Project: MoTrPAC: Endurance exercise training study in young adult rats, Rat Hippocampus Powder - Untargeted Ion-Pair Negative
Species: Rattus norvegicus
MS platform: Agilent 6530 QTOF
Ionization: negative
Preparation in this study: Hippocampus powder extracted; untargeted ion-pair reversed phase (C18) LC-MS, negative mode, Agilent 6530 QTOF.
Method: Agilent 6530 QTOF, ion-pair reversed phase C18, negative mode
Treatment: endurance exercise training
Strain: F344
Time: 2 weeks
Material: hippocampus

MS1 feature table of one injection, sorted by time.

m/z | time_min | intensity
828.065 | 14.06 | 1.3e3
978.040 | 14.06 | 1.1e3
917.039 | 14.06 | 1.1e3
494.296 | 14.06 | 1.1e3
1183.057 | 14.07 | 1.9e3
1141.055 | 14.07 | 1.7e3
1155.054 | 14.07 | 1.6e3
1062.053 | 14.07 | 1.5e3
1125.060 | 14.07 | 1.5e3
1009.046 | 14.07 | 1.4e3
1049.049 | 14.07 | 1.4e3
1015.030 | 14.07 | 1.3e3
997.042 | 14.07 | 1.3e3
1027.044 | 14.07 | 1.2e3
1096.073 | 14.07 | 1.1e3
897.028 | 14.07 | 1.1e3
1149.053 | 14.09 | 2.5e3
456.307 | 14.09 | 2.0e3
1057.049 | 14.09 | 1.7e3
1115.048 | 14.09 | 1.7e3
1089.045 | 14.09 | 1.7e3
450.358 | 14.09 | 1.6e3
1067.048 | 14.09 | 1.5e3
1095.046 | 14.09 | 1.5e3
1105.060 | 14.09 | 1.3e3
727.024 | 14.09 | 1.1e3
885.032 | 14.09 | 1.1e3
571.854 | 14.11 | 3.8e3
1087.039 | 14.11 | 1.8e3
1133.049 | 14.11 | 1.8e3
1069.049 | 14.11 | 1.5e3
1037.048 | 14.11 | 1.2e3
1178.079 | 14.11 | 1.2e3
999.045 | 14.11 | 1.1e3
486.876 | 14.12 | 2.7e3
1185.061 | 14.12 | 1.7e3
1068.061 | 14.12 | 1.7e3
1124.058 | 14.12 | 1.5e3
1010.047 | 14.12 | 1.5e3
1056.048 | 14.14 | 1.3e3
572.311 | 14.16 | 3.1e3
1163.054 | 14.16 | 2.5e3
391.289 | 14.16 | 2.4e3
1137.052 | 14.16 | 2.0e3
1091.053 | 14.16 | 1.9e3
1066.055 | 14.16 | 1.6e3
1063.050 | 14.16 | 1.6e3
985.020 | 14.16 | 1.5e3
1100.059 | 14.16 | 1.5e3
1116.073 | 14.16 | 1.4e3
1026.054 | 14.16 | 1.3e3
991.028 | 14.16 | 1.3e3
493.332 | 14.16 | 1.2e3
1006.059 | 14.16 | 1.1e3
1166.663 | 14.17 | 4.9e3
1081.690 | 14.17 | 4.5e3
1141.013 | 14.17 | 1.9e3
316.912 | 14.17 | 1.9e3
1079.016 | 14.17 | 1.8e3
1083.017 | 14.17 | 1.8e3
1017.022 | 14.17 | 1.5e3
996.741 | 14.19 | 5.0e3
1081.718 | 14.19 | 4.4e3
468.286 | 14.19 | 2.2e3
1053.035 | 14.19 | 1.8e3
1083.051 | 14.19 | 1.8e3
1101.053 | 14.19 | 1.8e3
1093.046 | 14.19 | 1.8e3
1108.058 | 14.19 | 1.7e3
1179.057 | 14.19 | 1.7e3
1135.053 | 14.19 | 1.7e3
1126.067 | 14.19 | 1.5e3
469.028 | 14.19 | 1.5e3
1047.040 | 14.19 | 1.4e3
1077.026 | 14.19 | 1.3e3
925.032 | 14.19 | 1.3e3
973.031 | 14.19 | 1.3e3
994.056 | 14.19 | 1.3e3
939.035 | 14.19 | 1.1e3
995.047 | 14.19 | 1.1e3
1166.695 | 14.21 | 4.0e3
467.287 | 14.21 | 3.2e3
1171.053 | 14.21 | 2.2e3
1038.031 | 14.21 | 2.2e3
1177.056 | 14.21 | 2.0e3
1151.054 | 14.21 | 1.9e3
472.259 | 14.21 | 1.9e3
1023.035 | 14.21 | 1.8e3
1173.054 | 14.21 | 1.6e3
1073.043 | 14.21 | 1.6e3
1061.051 | 14.21 | 1.6e3
1080.062 | 14.21 | 1.6e3
998.050 | 14.21 | 1.5e3
1033.049 | 14.21 | 1.5e3
1029.036 | 14.21 | 1.5e3
1196.070 | 14.21 | 1.5e3
1058.054 | 14.21 | 1.4e3
1192.069 | 14.21 | 1.4e3
1005.035 | 14.21 | 1.4e3
1011.038 | 14.21 | 1.3e3
1004.047 | 14.21 | 1.3e3
141.016 | 14.21 | 1.3e3
962.033 | 14.21 | 1.3e3
967.046 | 14.21 | 1.2e3
474.979 | 14.21 | 1.1e3
911.740 | 14.22 | 4.6e3
983.976 | 14.22 | 4.3e3
486.864 | 14.22 | 2.5e3
1147.019 | 14.22 | 2.2e3
1111.018 | 14.22 | 2.1e3
1137.017 | 14.22 | 1.9e3
63.991 | 14.22 | 1.8e3
1153.015 | 14.22 | 1.8e3
1185.020 | 14.22 | 1.8e3
1024.018 | 14.22 | 1.7e3
1047.004 | 14.22 | 1.6e3
919.001 | 14.22 | 1.5e3
979.012 | 14.22 | 1.4e3
1014.029 | 14.22 | 1.3e3
1013.002 | 14.22 | 1.3e3
955.011 | 14.22 | 1.1e3
471.263 | 14.24 | 4.4e3
982.027 | 14.24 | 2.3e3
1040.046 | 14.24 | 2.3e3
1127.052 | 14.24 | 2.1e3
1156.061 | 14.24 | 2.0e3
1161.060 | 14.24 | 2.0e3
1187.058 | 14.24 | 2.0e3
1189.061 | 14.24 | 1.9e3
1081.036 | 14.24 | 1.9e3
1121.052 | 14.24 | 1.9e3
1197.054 | 14.24 | 1.8e3
1146.064 | 14.24 | 1.8e3
1142.065 | 14.24 | 1.8e3
494.329 | 14.24 | 1.7e3
1098.065 | 14.24 | 1.6e3
1008.045 | 14.24 | 1.6e3
1032.058 | 14.24 | 1.5e3
972.058 | 14.24 | 1.5e3
1118.064 | 14.24 | 1.4e3
1028.056 | 14.24 | 1.4e3
979.042 | 14.24 | 1.4e3
1045.043 | 14.24 | 1.4e3
996.044 | 14.24 | 1.4e3
1007.035 | 14.24 | 1.3e3
975.025 | 14.24 | 1.1e3
996.715 | 14.26 | 4.5e3
468.275 | 14.26 | 2.2e3
1173.012 | 14.26 | 2.0e3
1184.034 | 14.26 | 2.0e3
1181.022 | 14.26 | 1.9e3
1165.019 | 14.26 | 1.9e3
1125.013 | 14.26 | 1.8e3
1169.055 | 14.27 | 2.2e3
1097.041 | 14.27 | 1.9e3
1030.036 | 14.27 | 1.5e3
946.027 | 14.27 | 1.3e3
398.155 | 14.27 | 1.2e3
912.045 | 14.27 | 1.2e3
471.252 | 14.29 | 4.9e3
467.275 | 14.29 | 3.6e3
1177.021 | 14.29 | 2.1e3
1172.035 | 14.29 | 2.0e3
1129.016 | 14.29 | 2.0e3
1189.028 | 14.29 | 1.9e3
1107.004 | 14.29 | 1.9e3
1076.051 | 14.29 | 1.8e3
1159.014 | 14.29 | 1.8e3
1115.018 | 14.29 | 1.7e3
1071.012 | 14.29 | 1.7e3
1055.015 | 14.29 | 1.7e3
1149.019 | 14.29 | 1.6e3
1058.027 | 14.29 | 1.5e3
407.254 | 14.29 | 1.3e3
554.296 | 14.29 | 1.2e3
939.008 | 14.29 | 1.2e3
963.010 | 14.29 | 1.2e3
951.013 | 14.29 | 1.1e3
1179.018 | 14.31 | 2.2e3
1197.016 | 14.31 | 2.1e3
1183.022 | 14.31 | 2.1e3
1126.022 | 14.31 | 2.1e3
1078.024 | 14.31 | 2.0e3
1122.023 | 14.31 | 2.0e3
1065.007 | 14.31 | 2.0e3
1132.028 | 14.31 | 2.0e3
1089.001 | 14.31 | 1.9e3
1196.032 | 14.31 | 1.8e3
1155.013 | 14.31 | 1.8e3
1034.010 | 14.31 | 1.7e3
1135.021 | 14.31 | 1.7e3
1093.021 | 14.31 | 1.7e3
1046.023 | 14.31 | 1.7e3
1101.016 | 14.31 | 1.5e3
1006.019 | 14.31 | 1.4e3
971.006 | 14.31 | 1.4e3
1186.030 | 14.32 | 2.2e3
1088.020 | 14.32 | 2.0e3
1138.028 | 14.32 | 1.8e3
1039.008 | 14.32 | 1.8e3
1142.023 | 14.32 | 1.7e3
1119.011 | 14.32 | 1.6e3
1050.020 | 14.32 | 1.6e3
1036.024 | 14.32 | 1.4e3
928.999 | 14.32 | 1.3e3
1128.044 | 14.34 | 2.2e3
1180.059 | 14.34 | 1.8e3
1069.033 | 14.34 | 1.6e3
1078.057 | 14.34 | 1.6e3
1109.030 | 14.34 | 1.6e3
961.010 | 14.34 | 1.4e3
1151.025 | 14.36 | 2.0e3
1082.020 | 14.36 | 2.0e3
1163.014 | 14.36 | 1.9e3
1096.014 | 14.36 | 1.9e3
1154.025 | 14.36 | 1.7e3
1117.020 | 14.36 | 1.7e3
1107.017 | 14.36 | 1.6e3
1076.023 | 14.36 | 1.6e3
1051.007 | 14.36 | 1.4e3
1063.013 | 14.36 | 1.4e3
994.020 | 14.36 | 1.3e3
910.988 | 14.36 | 1.2e3
943.014 | 14.36 | 1.1e3
350.116 | 14.37 | 3.4e3
435.093 | 14.37 | 3.2e3
1040.010 | 14.37 | 2.6e3
859.972 | 14.37 | 2.3e3
520.067 | 14.37 | 2.1e3
1118.031 | 14.37 | 2.0e3
605.042 | 14.37 | 1.9e3
1098.021 | 14.37 | 1.9e3
1020.021 | 14.37 | 1.9e3
1178.031 | 14.37 | 1.8e3
498.283 | 14.37 | 1.8e3
1144.020 | 14.37 | 1.7e3
1133.007 | 14.37 | 1.6e3
1030.018 | 14.37 | 1.5e3
1114.896 | 14.37 | 1.4e3
554.287 | 14.37 | 1.3e3
956.020 | 14.37 | 1.2e3
920.002 | 14.37 | 1.1e3
1150.038 | 14.39 | 2.1e3
690.018 | 14.39 | 2.0e3
1090.022 | 14.39 | 1.9e3
1091.009 | 14.39 | 1.8e3
1174.019 | 14.39 | 1.8e3
994.999 | 14.39 | 1.8e3
1170.041 | 14.39 | 1.8e3
1190.051 | 14.39 | 1.8e3
1026.017 | 14.39 | 1.8e3
750.388 | 14.39 | 1.7e3
1004.011 | 14.39 | 1.7e3
1010.020 | 14.39 | 1.6e3
966.012 | 14.39 | 1.5e3
1053.015 | 14.39 | 1.5e3
1157.012 | 14.39 | 1.4e3
1032.014 | 14.39 | 1.4e3
574.295 | 14.39 | 1.3e3
944.992 | 14.39 | 1.2e3
930.009 | 14.39 | 1.2e3
1043.014 | 14.39 | 1.2e3
587.316 | 14.39 | 1.2e3
1040.019 | 14.41 | 2.5e3
1116.023 | 14.41 | 2.2e3
1102.018 | 14.41 | 2.1e3
1056.024 | 14.41 | 1.9e3
1120.023 | 14.41 | 1.8e3
1016.010 | 14.41 | 1.8e3
1108.031 | 14.41 | 1.8e3
1084.025 | 14.41 | 1.8e3
1092.031 | 14.41 | 1.7e3
1158.032 | 14.41 | 1.7e3
512.296 | 14.41 | 1.7e3
1113.016 | 14.41 | 1.7e3
1022.025 | 14.41 | 1.7e3
1074.026 | 14.41 | 1.7e3
998.022 | 14.41 | 1.6e3
390.302 | 14.41 | 1.4e3
1006.025 | 14.41 | 1.4e3
960.015 | 14.41 | 1.4e3
1018.021 | 14.41 | 1.4e3
1007.013 | 14.41 | 1.3e3
1015.006 | 14.41 | 1.3e3
950.003 | 14.41 | 1.2e3
632.275 | 14.41 | 1.2e3
944.015 | 14.41 | 1.1e3
806.999 | 14.42 | 4.6e3
1184.026 | 14.42 | 2.2e3
1112.029 | 14.42 | 2.2e3
1188.032 | 14.42 | 2.1e3
1161.014 | 14.42 | 2.0e3
1147.005 | 14.42 | 1.9e3
1104.022 | 14.42 | 1.9e3
1080.023 | 14.42 | 1.9e3
440.149 | 14.42 | 1.8e3
485.267 | 14.42 | 1.8e3
974.015 | 14.42 | 1.8e3
1168.025 | 14.42 | 1.8e3
1152.032 | 14.42 | 1.7e3
1102.030 | 14.42 | 1.7e3
1146.030 | 14.42 | 1.7e3
1068.027 | 14.42 | 1.7e3
702.255 | 14.42 | 1.5e3
1085.010 | 14.42 | 1.5e3
1019.009 | 14.42 | 1.4e3
978.000 | 14.42 | 1.4e3
972.021 | 14.42 | 1.2e3
928.011 | 14.42 | 1.2e3
1009.009 | 14.42 | 1.2e3
1021.006 | 14.42 | 1.2e3
722.023 | 14.44 | 5.2e3
379.148 | 14.44 | 2.9e3
1061.922 | 14.44 | 2.9e3
1146.903 | 14.44 | 2.6e3
1062.007 | 14.44 | 2.1e3
1070.019 | 14.44 | 1.9e3
1054.018 | 14.44 | 1.9e3
1198.032 | 14.44 | 1.8e3
1148.029 | 14.44 | 1.8e3
1060.020 | 14.44 | 1.8e3
996.002 | 14.44 | 1.8e3
1012.016 | 14.44 | 1.7e3
1042.153 | 14.44 | 1.7e3
1028.020 | 14.44 | 1.7e3
857.991 | 14.44 | 1.6e3
1126.030 | 14.44 | 1.6e3
964.005 | 14.44 | 1.6e3
1190.035 | 14.44 | 1.5e3
412.308 | 14.44 | 1.5e3
112.983 | 14.44 | 1.4e3
872.207 | 14.44 | 1.2e3
924.013 | 14.44 | 1.2e3
952.012 | 14.44 | 1.2e3
1025.004 | 14.44 | 1.2e3
1127.126 | 14.44 | 1.1e3
954.011 | 14.44 | 1.1e3
932.003 | 14.44 | 1.1e3
976.959 | 14.46 | 3.8e3
891.978 | 14.46 | 3.4e3
801.967 | 14.46 | 2.9e3
1038.009 | 14.46 | 2.3e3
1180.032 | 14.46 | 2.3e3
1166.028 | 14.46 | 2.3e3
1052.005 | 14.46 | 2.0e3
1064.014 | 14.46 | 2.0e3
617.279 | 14.46 | 1.9e3
1110.023 | 14.46 | 1.9e3
787.231 | 14.46 | 1.9e3
1072.023 | 14.46 | 1.8e3
1174.038 | 14.46 | 1.8e3
1134.031 | 14.46 | 1.7e3
1048.019 | 14.46 | 1.7e3
648.322 | 14.46 | 1.6e3
1002.016 | 14.46 | 1.6e3
1183.007 | 14.46 | 1.5e3
948.009 | 14.46 | 1.5e3
1056.999 | 14.46 | 1.2e3
484.265 | 14.47 | 4.3e3
503.370 | 14.47 | 2.9e3
475.307 | 14.47 | 2.2e3
1094.026 | 14.47 | 2.0e3
1042.020 | 14.47 | 1.9e3
976.008 | 14.47 | 1.7e3
551.309 | 14.47 | 1.6e3
988.014 | 14.47 | 1.6e3
1083.010 | 14.47 | 1.5e3
986.015 | 14.47 | 1.5e3
1008.013 | 14.47 | 1.4e3
461.148 | 14.47 | 1.2e3
546.266 | 14.47 | 1.1e3
643.275 | 14.47 | 1.1e3
872.008 | 14.49 | 2.6e3
1156.026 | 14.49 | 2.3e3
1182.026 | 14.49 | 1.9e3
231.939 | 14.49 | 1.9e3
1150.021 | 14.49 | 1.8e3
1119.009 | 14.49 | 1.7e3
990.009 | 14.49 | 1.6e3
1024.004 | 14.49 | 1.5e3
1196.028 | 14.51 | 1.9e3
1194.030 | 14.51 | 1.9e3
1006.008 | 14.51 | 1.8e3
497.303 | 14.51 | 1.6e3
1142.024 | 14.51 | 1.6e3
1074.017 | 14.51 | 1.6e3
472.329 | 14.51 | 1.6e3
1014.006 | 14.51 | 1.5e3
958.014 | 14.51 | 1.3e3
1087.002 | 14.51 | 1.2e3
727.575 | 14.51 | 1.1e3
573.300 | 14.52 | 2.2e3
1136.023 | 14.52 | 1.8e3
205.155 | 14.52 | 1.8e3
469.017 | 14.52 | 1.6e3
955.996 | 14.52 | 1.3e3
656.816 | 14.56 | 3.5e3
388.237 | 14.56 | 3.0e3
1122.987 | 14.56 | 2.0e3
1092.015 | 14.56 | 2.0e3
